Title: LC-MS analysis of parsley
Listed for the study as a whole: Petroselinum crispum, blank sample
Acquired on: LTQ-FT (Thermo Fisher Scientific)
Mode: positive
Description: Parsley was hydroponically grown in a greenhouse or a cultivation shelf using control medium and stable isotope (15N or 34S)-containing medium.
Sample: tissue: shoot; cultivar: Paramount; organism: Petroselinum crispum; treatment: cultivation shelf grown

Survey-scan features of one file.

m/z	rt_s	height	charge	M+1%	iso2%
692.4191	5416	3.0e4	-	-	-
373.1773	5419	1.8e5	1	20	-
235.1691	5419	1.2e5	1	14	-
357.2037	5419	9.5e4	1	20	-
217.1583	5419	3.4e4	-	-	-
352.2481	5419	3.2e4	-	-	-
601.4224	5419	3.2e4	-	-	-
419.2895	5419	3.1e4	-	-	-
707.3934	5419	2.7e4	-	-	-
614.7414	5419	2.6e4	-	-	-
834.6406	5419	2.6e4	-	-	-
651.4232	5419	2.4e4	-	-	-
277.2161	5423	5.9e4	-	-	-
843.0975	5423	3.5e4	-	-	-
673.3933	5437	2.2e4	-	-	-
726.4411	5441	1.4e5	1	40	-
747.3696	5441	1.3e5	1	41	-
658.4077	5441	8.8e4	1	36	-
691.4080	5441	7.1e4	1	43	-
731.3973	5441	6.9e4	-	-	-
529.3510	5441	4.2e4	-	-	-
389.2102	5441	3.3e4	-	-	-
676.4168	5444	6.1e4	1	32	-
339.1945	5449	2.4e4	-	-	-
379.1880	5453	3.3e4	-	-	-
282.2791	5458	9.1e4	1	24	-
428.3370	5458	3.5e4	-	-	-
300.2896	5458	2.6e4	-	-	-
516.9730	5468	2.2e4	-	-	-
295.2266	5472	2.0e5	1	21	-
277.2161	5472	1.4e5	1	20	-
317.2085	5472	3.6e4	-	-	-
967.4227	5472	2.8e4	-	-	-
911.3688	5476	4.4e4	-	-	-
909.4598	5482	8.4e4	1	48	-
399.2506	5482	6.9e4	-	-	-
853.4930	5486	1.1e5	1	47	19
893.4859	5486	5.9e4	-	-	-
734.4532	5486	2.3e4	-	-	-
658.4148	5490	1.4e5	1	41	-
888.5323	5490	1.4e5	1	46	-
679.3456	5490	1.3e5	1	40	-
660.4238	5490	7.5e4	-	-	-
663.3717	5490	6.2e4	-	-	-
854.4962	5490	6.1e4	1	35	-
517.7183	5490	3.6e4	-	-	-
623.3798	5490	3.0e4	-	-	-
461.3273	5490	2.7e4	-	-	-
747.0893	5490	2.3e4	-	-	-
691.4439	5495	4.2e4	1	39	-
581.3987	5495	3.4e4	-	-	-
815.4345	5495	2.5e4	-	-	-
634.4081	5500	1.5e5	-	-	-
651.4257	5500	8.6e4	1	39	-
617.4191	5500	8.5e4	-	-	-
635.4238	5500	7.6e4	-	-	-
565.4035	5500	7.1e4	1	56	-
600.4136	5500	6.6e4	-	-	-
615.4041	5500	4.9e4	1	48	-
673.4329	5500	2.9e4	-	-	-
591.4027	5500	2.7e4	-	-	-
377.1017	5505	7.5e4	-	-	-
415.0575	5505	6.0e4	-	-	-
491.1832	5505	4.3e4	1	38	-
633.4148	5505	3.6e4	-	-	-
453.2273	5505	2.6e4	-	-	-
282.2791	5510	8.3e4	1	22	-
341.0933	5510	3.7e4	-	-	-
300.2898	5510	2.4e4	-	-	-
445.0677	5510	2.3e4	-	-	-
407.1125	5514	2.9e4	-	-	-
670.4199	5514	2.4e4	-	-	-
277.2161	5517	3.5e4	-	-	-
705.3608	5521	1.9e5	1	35	19
684.4319	5521	1.6e5	1	40	19
689.3859	5521	1.0e5	1	39	-
295.2267	5521	6.1e4	-	-	-
505.3510	5521	2.8e4	-	-	-
667.4063	5521	2.7e4	-	-	-
649.3952	5525	5.0e4	-	-	-
487.3427	5525	4.3e4	-	-	-
449.2668	5525	2.5e4	-	-	-
700.4558	5529	2.2e4	-	-	-
675.7520	5529	2.2e4	-	-	-
883.5080	5532	3.4e4	-	-	-
959.6821	5532	2.8e4	-	-	-
1127.6467	5532	2.2e4	-	-	-
653.5323	5539	2.2e4	-	-	-
505.2226	5542	5.0e4	-	-	-
522.2496	5542	4.9e4	-	-	-
718.4695	5542	4.6e4	-	-	-
701.4653	5542	2.7e4	-	-	-
536.2657	5542	2.2e4	-	-	-
543.1779	5545	5.7e4	-	-	-
394.2249	5545	4.2e4	-	-	-
614.7381	5545	2.6e4	-	-	-
519.2123	5559	4.1e4	-	-	-
921.4498	5559	3.5e4	-	-	-
1071.5670	5566	9.8e4	3	174	-
964.8229	5566	3.8e4	-	-	-
560.3213	5566	2.8e4	-	-	-
555.2987	5569	4.6e4	-	-	-
1122.3506	5569	2.4e4	-	-	-
383.2015	5569	2.3e4	-	-	-
193.0858	5569	2.2e4	-	-	-
810.5029	5575	2.4e4	1	63	-
1073.5694	5575	2.4e4	-	-	-
747.3711	5578	4.3e4	-	-	-
726.4394	5578	4.3e4	-	-	-
423.3603	5578	2.7e4	-	-	-
1077.2332	5582	6.1e4	1	45	-
834.6404	5582	3.6e4	1	68	-
959.6855	5582	2.6e4	-	-	-
748.6375	5582	2.4e4	-	-	-
1127.6484	5582	2.3e4	-	-	-
1077.5705	5585	4.8e4	-	-	-
534.3403	5585	2.5e4	-	-	-
750.3837	5588	4.4e4	1	53	-
831.4214	5588	3.9e4	-	-	-
833.4345	5588	3.0e4	-	-	-
475.3777	5588	2.5e4	-	-	-
614.7378	5588	2.5e4	-	-	-
810.4902	5588	2.4e4	-	-	-
793.4658	5588	2.2e4	-	-	-
967.4138	5599	2.6e4	-	-	-
247.0601	5603	3.0e4	-	-	-
831.4063	5603	2.5e4	-	-	-
419.1265	5603	2.5e4	-	-	-
681.3601	5611	6.3e4	-	-	-
660.4314	5611	4.9e4	1	35	-
813.4208	5611	4.2e4	-	-	-
485.2308	5611	3.4e4	-	-	-
792.4980	5611	2.4e4	-	-	-
751.4018	5614	4.1e4	-	-	-
1124.1137	5614	2.9e4	-	-	-
643.5903	5614	2.2e4	-	-	-
198.1851	5617	2.6e4	-	-	-
730.4769	5622	4.0e4	-	-	-
827.3839	5627	1.6e5	1	51	-
617.2499	5627	5.0e4	1	37	-
601.2772	5627	3.8e4	-	-	-
579.2965	5627	2.8e4	-	-	-
421.3155	5632	6.1e4	-	-	-
1120.6069	5632	2.9e4	-	-	-
651.4262	5637	1.0e5	1	43	-
657.4124	5637	9.9e4	1	51	-
565.4038	5637	9.1e4	1	35	-
625.2654	5637	5.3e4	1	46	-
581.3978	5637	4.3e4	-	-	-
673.3850	5642	9.2e4	-	-	-
684.4300	5642	6.2e4	1	50	-
489.1660	5642	5.0e4	-	-	-
351.1589	5642	4.7e4	-	-	-
964.8246	5642	4.0e4	-	-	-
468.2372	5642	3.4e4	-	-	-
317.1018	5642	3.2e4	-	-	-
407.1120	5646	6.9e4	-	-	-
633.4130	5646	5.1e4	-	-	-
445.0677	5646	4.6e4	-	-	-
959.6713	5646	3.0e4	-	-	-
705.3571	5650	4.8e4	1	43	-
507.2713	5650	3.6e4	-	-	-
264.2324	5650	3.5e4	-	-	-
967.4328	5650	3.3e4	-	-	-
632.3944	5650	3.0e4	-	-	-
614.7430	5650	3.0e4	-	-	-
790.5164	5650	2.8e4	-	-	-
748.6425	5650	2.3e4	-	-	-
421.2003	5653	1.2e5	1	29	-
423.2740	5653	6.8e4	-	-	-
469.3139	5653	4.6e4	-	-	-
516.9739	5653	3.7e4	-	-	-
735.5175	5653	2.7e4	-	-	-
205.1950	5653	2.4e4	-	-	-
190.0498	5661	9.5e4	-	-	-
889.3867	5661	7.5e4	-	-	-
724.4064	5661	3.2e4	-	-	-
279.1592	5661	2.7e4	-	-	-
518.4654	5661	2.3e4	-	-	-
796.5207	5665	7.3e4	-	-	-
735.5307	5665	2.7e4	-	-	-
475.3774	5665	2.5e4	-	-	-
817.4495	5669	6.1e4	1	46	-
561.1962	5669	3.1e4	-	-	-
734.4511	5669	3.0e4	-	-	-
801.4766	5669	2.9e4	-	-	-
297.2426	5673	3.7e4	-	-	-
550.3362	5673	2.4e4	-	-	-
770.4595	5677	4.7e4	-	-	-
517.7179	5677	4.5e4	-	-	-
826.5211	5677	4.0e4	-	-	-
716.4576	5677	2.3e4	-	-	-
477.1538	5681	1.8e5	1	26	-
515.1100	5681	1.5e5	1	24	-
307.2263	5681	4.9e4	-	-	-
751.4718	5681	4.3e4	-	-	-
494.1798	5681	3.4e4	-	-	-
653.5378	5681	2.7e4	-	-	-
345.2817	5681	2.6e4	-	-	-
563.8360	5681	2.3e4	-	-	-
